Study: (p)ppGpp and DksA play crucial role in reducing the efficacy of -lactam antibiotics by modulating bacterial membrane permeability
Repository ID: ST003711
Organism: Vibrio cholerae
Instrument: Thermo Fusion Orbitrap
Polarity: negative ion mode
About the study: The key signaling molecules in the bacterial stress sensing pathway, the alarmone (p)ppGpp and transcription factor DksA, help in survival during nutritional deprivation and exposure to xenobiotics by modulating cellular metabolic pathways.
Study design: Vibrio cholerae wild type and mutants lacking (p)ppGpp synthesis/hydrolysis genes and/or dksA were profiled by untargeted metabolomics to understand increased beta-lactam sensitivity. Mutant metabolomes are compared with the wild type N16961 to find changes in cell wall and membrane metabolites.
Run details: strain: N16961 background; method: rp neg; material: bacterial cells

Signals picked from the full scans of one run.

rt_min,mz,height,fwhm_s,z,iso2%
4.27,442.053,2.1e4,11,-,-
4.27,199.805,1.1e4,57,-,-
4.27,136.863,9.5e3,21,-,-
4.27,468.509,8.9e3,30,-,-
4.27,600.148,8.2e3,7,-,-
4.27,159.879,7.3e3,51,-,-
4.27,343.199,7.0e3,9,-,-
4.27,221.903,5.9e3,64,-,-
4.27,179.981,4.4e3,67,-,-
4.27,307.896,4.3e3,21,-,-
4.27,507.876,4.0e3,18,-,-
4.30,354.106,1.5e4,14,-,-
4.30,216.877,1.2e4,27,-,-
4.30,621.624,6.7e3,18,-,-
4.30,791.259,6.2e3,7,-,-
4.30,191.930,5.4e3,60,-,-
4.30,256.822,5.0e3,58,-,-
4.30,85.029,4.1e3,53,-,-
4.30,162.940,4.0e3,9,-,-
4.30,153.868,3.5e3,25,-,-
4.30,90.774,3.4e3,25,-,-
4.33,628.637,2.5e4,7,-,-
4.33,315.833,2.1e4,18,-,-
4.33,190.018,2.0e4,12,-,-
4.33,633.613,1.8e4,11,-,-
4.33,607.643,1.7e4,9,2,-
4.33,645.627,8.4e3,5,-,-
4.33,387.115,6.5e3,30,-,-
4.33,163.847,6.0e3,51,-,-
4.33,261.813,4.6e3,19,-,-
4.36,317.831,1.3e4,35,-,-
4.36,191.855,1.3e4,42,-,-
4.36,594.656,8.6e3,9,-,-
4.36,664.609,4.6e3,9,-,-
4.39,419.016,3.2e4,11,-,-
4.39,316.152,2.5e4,11,-,-
4.39,90.993,1.5e4,21,-,-
4.39,671.149,6.4e3,9,-,-
4.42,607.670,2.0e4,5,2,-
4.42,296.100,1.4e4,7,-,-
4.42,143.108,3.0e3,12,-,-
4.45,90.995,1.0e4,18,-,-
4.45,136.863,8.1e3,12,-,-
4.45,115.015,4.4e3,14,-,-
4.45,141.019,4.4e3,27,-,-
4.48,584.174,2.8e4,11,2,-
4.48,346.162,1.9e4,11,-,-
4.48,610.630,1.3e4,11,2,-
4.48,587.666,1.3e4,5,-,-
4.48,114.019,5.5e3,195,-,-
4.48,101.934,3.6e3,14,-,-
4.51,208.936,5.7e3,16,-,-
4.54,760.255,2.4e4,7,-,-
4.54,470.563,1.7e4,7,-,-
4.54,330.167,1.2e4,5,-,-
4.54,91.235,8.7e3,14,-,-
4.54,128.878,5.2e3,51,-,-
4.54,320.904,5.0e3,62,-,-
4.57,241.083,3.3e4,7,-,-
4.57,409.006,1.7e4,19,-,-
4.57,199.887,5.6e3,128,-,-
4.57,216.880,4.1e3,35,-,-
4.60,102.019,2.9e4,305,-,-
4.60,91.014,1.7e4,18,-,-
4.60,360.178,1.2e4,7,-,-
4.60,327.859,6.7e3,81,-,-
4.60,179.035,6.1e3,12,-,-
4.60,819.020,5.8e3,11,-,-
4.60,365.884,5.7e3,57,-,-
4.60,112.040,5.4e3,92,-,-
4.60,169.087,5.1e3,44,-,-
4.63,172.868,9.6e3,65,-,-
4.63,174.829,4.7e3,23,-,-
4.63,436.877,3.0e3,14,-,-
4.65,134.047,2.9e4,18,-,-
4.65,545.151,1.8e4,7,-,-
4.65,375.878,1.6e4,144,-,-
4.65,244.130,1.5e4,12,-,-
4.65,126.881,7.0e3,248,-,-
4.65,403.879,4.4e3,34,-,-
4.65,291.884,3.3e3,19,-,-
4.68,258.916,2.6e4,334,-,-
4.68,134.866,1.6e4,144,-,-
4.68,191.931,5.8e3,58,-,-
4.68,288.937,5.4e3,27,-,-
4.68,303.896,3.9e3,16,-,-
4.68,377.006,2.8e3,14,-,-
4.71,207.919,2.0e4,284,-,-
4.71,180.900,1.8e4,323,-,-
4.71,663.227,1.2e4,11,-,-
4.71,602.672,1.2e4,14,2,-
4.71,270.971,4.1e3,35,-,-
4.71,124.040,4.0e3,21,-,-
4.71,186.930,3.9e3,11,-,-
4.71,302.991,3.7e3,21,-,-
4.71,617.227,3.6e3,115,-,-
4.71,244.986,3.5e3,62,-,-
4.71,304.909,2.5e3,18,-,-
4.74,325.901,6.1e3,114,-,-
4.74,488.829,4.3e3,12,-,-
4.74,162.841,3.5e3,12,-,-
4.74,357.873,3.3e3,32,-,-
4.74,296.948,3.1e3,11,-,-
4.77,132.868,3.3e4,83,-,-
4.77,633.217,1.7e4,7,-,-
4.77,327.118,1.1e4,7,-,-
4.77,275.906,9.9e3,245,-,-
4.77,123.009,8.8e3,450,-,-
4.77,320.864,4.7e3,53,-,-
4.77,375.844,4.3e3,25,-,-
4.77,201.889,3.8e3,19,-,-
4.80,535.085,2.8e4,18,-,-
4.80,217.866,2.0e4,62,-,-
4.80,507.876,5.9e3,37,-,-
4.80,324.943,5.2e3,62,-,-
4.80,588.690,4.7e3,9,-,-
4.80,219.863,4.2e3,62,-,-
4.80,153.900,4.2e3,48,-,-
4.80,262.912,3.9e3,62,-,-
4.80,155.071,3.8e3,50,-,-
4.80,385.874,3.3e3,16,-,-
4.83,562.042,5.6e3,21,-,-
4.83,168.949,4.2e3,30,-,-
4.83,456.862,3.8e3,11,-,-
4.83,424.818,3.3e3,14,-,-
4.83,193.952,3.2e3,18,-,-
4.83,118.932,2.7e3,21,-,-
4.86,472.103,1.2e4,7,-,-
4.86,302.172,7.3e3,23,-,-
4.86,421.884,5.9e3,83,-,-
4.86,127.001,4.7e3,14,-,-
4.86,213.915,4.1e3,18,-,-
4.86,243.947,3.5e3,27,-,-
4.89,276.055,1.1e4,7,-,-
4.89,193.035,4.6e3,83,-,-
4.89,297.901,4.0e3,32,-,-
4.89,235.909,3.6e3,27,-,-
4.89,306.924,3.0e3,18,-,-
4.92,196.944,5.7e3,71,-,-
4.92,195.855,4.9e3,115,-,-
4.92,565.048,4.1e3,12,-,-
4.92,159.986,3.7e3,11,-,-
4.92,172.958,3.3e3,27,-,-
4.95,90.992,1.3e4,28,-,-
4.95,172.832,5.7e3,227,-,-
4.95,134.988,4.9e3,94,-,-
4.95,173.118,4.8e3,170,-,-
4.95,118.992,4.3e3,154,-,-
4.95,148.939,3.4e3,16,-,-
4.98,245.114,1.3e4,11,-,-
4.98,158.046,4.3e3,28,-,-
4.98,303.896,4.2e3,27,-,-
4.98,456.879,3.8e3,34,-,-
4.98,102.933,3.2e3,12,-,-
5.01,231.045,9.6e3,7,-,-
5.01,187.061,8.2e3,9,-,-
5.01,222.950,5.0e3,62,-,-
5.01,169.834,4.4e3,18,-,-
5.01,313.938,3.4e3,16,-,-
5.01,110.976,2.8e3,11,-,-
5.04,90.993,1.8e4,14,-,-
5.04,330.167,1.7e4,11,-,-
5.04,136.863,1.1e4,12,-,-
5.04,298.177,6.5e3,9,-,-
5.04,392.868,5.9e3,78,-,-
5.04,255.051,5.2e3,11,-,-
5.04,88.012,5.0e3,51,-,-
5.04,145.942,4.7e3,57,-,-
5.04,111.009,3.6e3,50,-,-
5.04,388.874,3.3e3,9,-,-
5.04,161.850,3.1e3,27,-,-
5.04,468.897,2.7e3,11,-,-
5.04,123.020,2.7e3,18,-,-
5.07,454.032,1.6e4,11,-,-
5.07,149.024,4.5e3,41,-,-
5.07,200.998,4.3e3,12,-,-
5.07,341.933,3.4e3,16,-,-
5.07,181.976,3.0e3,16,-,-
5.10,100.933,2.5e4,97,-,-
5.10,758.239,2.0e4,7,-,-
5.10,148.919,8.2e3,117,-,-
5.10,207.976,5.9e3,255,-,-
5.10,115.015,5.8e3,34,-,-
5.10,155.071,5.0e3,43,-,-
5.10,146.987,4.6e3,27,-,-
5.10,76.988,4.5e3,21,-,-
5.10,143.108,3.9e3,16,-,-
5.10,76.012,3.7e3,25,-,-
5.10,365.889,3.7e3,32,-,-
5.10,185.118,3.0e3,14,-,-
5.13,323.089,1.4e4,7,-,-
5.16,739.277,3.2e4,7,-,-
5.16,229.156,3.0e4,5,-,-
5.16,91.014,1.6e4,53,-,-
5.16,90.995,9.1e3,36,-,-
5.16,257.955,4.9e3,35,-,-
5.16,270.971,4.4e3,89,-,-
5.16,169.051,4.3e3,103,-,-
5.16,224.999,3.4e3,43,-,-
5.16,147.066,2.7e3,14,-,-
